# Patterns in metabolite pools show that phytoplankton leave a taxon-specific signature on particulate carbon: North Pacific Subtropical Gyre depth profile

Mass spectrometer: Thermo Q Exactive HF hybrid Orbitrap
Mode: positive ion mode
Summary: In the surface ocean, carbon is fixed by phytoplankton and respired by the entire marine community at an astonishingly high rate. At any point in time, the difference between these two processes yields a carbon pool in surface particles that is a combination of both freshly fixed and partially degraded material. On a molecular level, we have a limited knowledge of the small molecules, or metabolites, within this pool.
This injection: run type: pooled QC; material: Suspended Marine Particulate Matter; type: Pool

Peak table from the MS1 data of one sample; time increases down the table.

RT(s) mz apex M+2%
714 216.096 3.7e4 -
714 519.370 3.3e4 -
714 131.035 3.0e4 -
714 425.288 2.5e5 3
714 171.138 1.1e5 -
714 420.332 1.1e5 -
714 403.306 6.2e4 -
714 340.321 2.2e4 -
715 156.991 6.1e4 -
716 130.035 2.7e4 -
716 282.279 2.1e4 -
717 91.030 8.2e4 -
717 270.316 5.0e4 -
718 111.021 1.6e5 -
720 91.030 7.9e4 -
721 216.096 3.5e4 -
724 548.391 4.6e4 -
724 539.877 2.5e4 -
728 593.367 4.1e4 -
728 604.385 2.5e4 -
729 216.096 4.1e4 -
729 169.141 9.2e4 -
729 156.991 6.0e4 -
729 310.311 4.1e4 -
729 356.316 2.8e4 -
729 182.027 2.7e4 -
729 131.035 2.6e4 -
730 130.522 3.0e4 -
730 211.988 2.4e4 -
731 91.030 8.2e4 -
731 430.390 4.9e4 -
731 94.046 1.6e5 -
731 216.095 4.3e4 -
731 192.062 3.7e4 -
732 213.983 3.4e5 -
732 111.021 1.7e5 -
732 131.035 2.2e4 -
734 156.991 6.5e4 -
734 123.046 2.1e4 -
734 111.021 1.7e5 -
734 579.889 2.4e4 -
734 166.065 4.1e4 -
735 577.412 6.1e4 -
735 568.898 3.1e4 -
736 214.064 2.0e4 -
737 271.275 3.2e5 -
738 215.980 1.0e5 -
738 131.035 2.3e4 -
738 216.096 3.9e4 -
738 141.984 2.2e4 -
740 111.021 1.6e5 -
740 123.046 2.0e4 -
741 131.035 2.7e4 -
742 156.991 5.5e4 -
743 284.295 1.1e5 -
743 606.432 6.0e4 -
744 589.406 2.2e4 -
744 597.919 3.7e4 -
744 608.910 2.1e4 -
746 130.534 2.4e5 -
747 131.035 2.5e4 -
752 626.940 3.5e4 -
752 131.035 2.9e4 -
752 618.427 2.4e4 -
753 635.453 5.7e4 -
753 554.177 4.0e4 23
753 371.102 2.8e4 -
753 310.311 2.1e4 -
753 637.931 2.3e4 -
757 131.035 2.2e4 -
757 123.046 2.0e4 -
757 111.021 1.4e5 -
758 156.991 5.1e4 -
760 156.991 4.9e4 -
761 111.021 1.3e5 -
761 655.961 4.2e4 -
761 647.448 2.4e4 -
762 664.474 6.2e4 -
762 111.021 1.5e5 -
762 216.095 3.1e4 -
762 131.035 2.5e4 -
764 338.342 2.0e5 3
764 384.348 1.8e5 -
764 216.096 3.2e4 -
764 228.196 2.5e4 -
764 429.406 2.3e4 -
766 131.035 2.5e4 -
769 684.982 4.1e4 -
769 676.469 2.5e4 -
769 695.973 2.3e4 -
769 693.495 6.2e4 -
770 216.096 3.3e4 -
771 111.021 1.5e5 -
773 131.035 2.6e4 -
774 111.021 1.4e5 -
777 722.516 5.3e4 -
777 705.490 3.2e4 -
777 724.994 2.4e4 -
777 371.316 7.9e4 -
777 714.003 3.5e4 -
778 132.531 4.2e4 -
778 216.095 3.2e4 -
778 131.035 2.3e4 -
780 111.021 1.3e5 -
780 131.035 2.6e4 -
781 111.021 1.3e5 -
783 754.015 2.2e4 -
783 734.511 2.1e4 -
784 111.021 1.3e5 -
784 743.024 3.5e4 -
784 751.537 4.9e4 -
786 111.021 1.5e5 -
787 92.038 1.4e5 -
787 156.991 4.7e4 -
788 216.096 4.3e4 -
788 436.343 2.4e4 -
788 413.267 2.4e4 -
788 131.035 2.2e4 -
789 111.021 1.4e5 -
790 628.195 5.8e4 34
790 783.036 2.3e4 -
790 780.558 5.0e4 -
790 772.045 3.0e4 -
790 763.532 2.3e4 -
791 131.035 2.3e4 -
794 156.991 4.6e4 -
795 111.021 1.5e5 -
796 131.035 2.2e4 -
796 216.096 3.8e4 -
797 111.021 1.4e5 -
797 205.017 7.2e4 -
797 809.579 4.6e4 -
797 801.066 3.4e4 -
797 792.553 2.0e4 -
799 156.991 4.4e4 -
801 156.991 4.1e4 -
801 216.096 3.5e4 -
803 156.991 4.0e4 -
803 838.600 4.0e4 -
803 830.087 2.3e4 -
803 131.035 2.1e4 -
803 340.394 2.1e4 -
804 111.021 1.3e5 -
804 216.096 3.1e4 -
806 111.021 1.2e5 -
809 867.621 2.7e4 -
811 340.358 2.2e4 -
812 131.035 2.4e4 -
812 419.316 4.0e4 -
813 111.021 1.2e5 -
814 124.041 2.1e4 -
815 156.991 3.8e4 -
815 131.035 2.0e4 -
816 114.559 2.7e4 -
816 435.411 8.6e4 -
817 156.991 3.6e4 -
818 111.021 1.2e5 -
818 131.035 2.0e4 -
819 388.358 2.0e4 -
822 702.214 4.5e4 35
827 131.035 2.3e4 -
828 111.021 1.2e5 -
828 195.121 3.8e4 -
829 477.293 5.7e4 -
829 156.991 3.8e4 -
829 216.096 3.4e4 -
829 494.320 3.0e4 -
829 124.041 2.3e4 -
829 111.021 1.2e5 -
832 434.371 2.0e4 -
834 447.347 1.6e5 6
834 111.021 1.2e5 -
834 131.035 2.3e4 -
834 531.409 1.1e5 6
834 156.991 3.8e4 -
835 124.041 2.0e4 -
838 111.021 1.2e5 -
839 184.030 2.3e4 -
839 131.035 2.1e4 -
842 131.035 2.0e4 -
843 124.041 2.1e4 -
844 509.505 4.3e4 -
844 394.405 3.9e4 -
845 111.021 9.9e4 -
846 368.426 1.2e5 -
846 124.042 2.1e4 -
847 111.021 1.0e5 -
847 131.035 2.2e4 -
848 156.991 3.2e4 -
849 216.096 3.2e4 -
850 776.233 4.1e4 48
850 124.041 2.0e4 -
851 453.421 6.9e4 -
851 434.405 4.1e4 -
851 131.035 2.3e4 -
852 436.415 9.2e4 -
852 537.536 2.9e4 -
855 216.095 3.1e4 -
858 111.021 9.5e4 -
858 536.166 6.2e4 24
858 216.096 3.3e4 -
863 216.095 2.8e4 -
866 543.544 1.2e5 7
866 559.518 8.9e4 -
866 582.594 7.0e4 7
872 216.095 2.9e4 -
874 850.252 2.9e4 59
877 178.123 2.7e4 -
879 520.437 4.4e4 -
879 216.096 3.3e4 -
880 515.414 5.3e4 -
880 532.440 3.3e4 -
880 537.396 2.1e4 -
880 560.472 2.0e4 -
883 111.021 8.8e4 -
887 610.185 3.3e4 35
887 216.096 3.1e4 -
888 571.576 1.1e5 7
888 587.549 8.5e4 9
888 610.625 7.1e4 10
892 216.096 2.9e4 -
895 763.518 2.3e4 -
895 708.512 1.6e5 11
895 680.481 7.7e4 12
895 685.436 2.5e4 -
897 182.033 6.1e4 -
898 124.041 2.2e4 -
898 216.096 3.1e4 -
900 216.095 2.7e4 -
901 111.021 6.7e4 -
907 216.096 2.9e4 -
908 593.599 1.7e5 8
908 638.657 1.9e4 -
910 216.096 2.8e4 -
910 599.607 2.4e4 -
910 615.581 2.0e4 -
911 684.204 2.0e4 41
917 104.037 4.4e4 -
918 216.096 3.3e4 -
925 91.030 9.9e4 -
931 105.045 8.6e4 -
931 216.096 3.0e4 -
939 216.096 2.6e4 -
947 216.095 2.9e4 -
948 152.057 2.0e4 -
950 216.096 3.1e4 -
957 216.096 2.7e4 -
959 216.096 2.8e4 -
963 216.096 2.4e4 -
968 110.522 2.8e4 -
968 216.096 2.7e4 -
974 110.522 2.2e4 -
982 110.522 2.4e4 -
994 216.096 2.2e4 -
998 110.522 2.0e4 -
1001 216.096 2.7e4 -
1003 110.522 2.2e4 -
1003 216.095 2.7e4 -
1006 216.096 2.5e4 -
1009 102.128 2.9e4 -
1012 216.096 2.4e4 -
1013 209.202 2.7e4 -
1014 110.522 2.3e4 -
1016 216.096 2.1e4 -
1020 110.522 2.0e4 -
1022 216.096 2.0e4 -
1024 110.522 2.2e4 -
1027 247.167 4.4e4 -
1027 216.096 2.0e4 -
1029 123.092 4.6e4 -
1031 143.082 2.1e4 -
1036 225.196 6.9e4 -
1044 104.108 5.9e4 -
1045 110.522 2.4e4 -
1047 150.128 2.4e4 -
1048 457.350 2.2e4 -
1060 98.513 2.5e4 -
1062 109.023 3.8e4 -
1062 610.625 2.8e4 -
1062 515.356 2.6e4 -
1062 201.150 2.4e4 -
1062 443.335 2.4e4 -
1063 205.017 1.2e5 -
1063 132.531 5.1e4 -
1064 111.021 1.1e5 -
1064 112.018 4.4e4 -
1064 200.147 2.1e5 -
1064 110.522 5.4e4 -
1065 139.988 6.2e4 -
1065 210.088 3.9e4 -
1065 383.277 2.2e4 -
1065 169.978 2.8e4 -
1066 130.534 1.4e5 -
1066 399.308 2.6e4 -
1067 131.534 1.2e5 -
1068 249.111 5.3e4 -
1068 141.984 2.4e4 -
1069 181.015 4.0e4 -
1069 207.018 2.5e4 -
1070 582.594 2.7e4 -
1071 561.325 3.2e4 -
1071 619.367 2.7e4 -
1072 94.066 2.1e5 -
1073 204.054 2.3e4 -
1074 387.199 5.6e4 -
1074 146.980 1.1e5 -
1074 445.241 4.2e4 -
1074 550.629 2.1e4 -
1075 162.043 3.0e5 -
1075 365.136 2.1e4 -
1076 144.982 2.5e5 -
1077 498.328 2.2e4 -
1077 735.451 2.1e4 -
1077 182.985 4.5e4 -
1077 425.288 3.8e4 -
1077 329.157 3.7e4 -
1077 471.330 3.0e4 -
1077 708.512 2.8e4 -
1078 124.064 6.2e4 -
1078 222.666 3.4e4 -
1079 216.096 1.2e5 -
1079 173.082 4.3e4 -
1079 131.082 2.8e4 -
1079 124.445 2.2e4 -
1079 98.080 2.0e4 -
1079 111.092 2.9e5 -
1079 112.087 2.3e5 -
1079 126.103 1.5e5 -
1079 151.098 1.1e5 -
1079 138.103 8.9e4 -
1079 165.114 6.7e4 -
1079 113.054 1.7e5 -
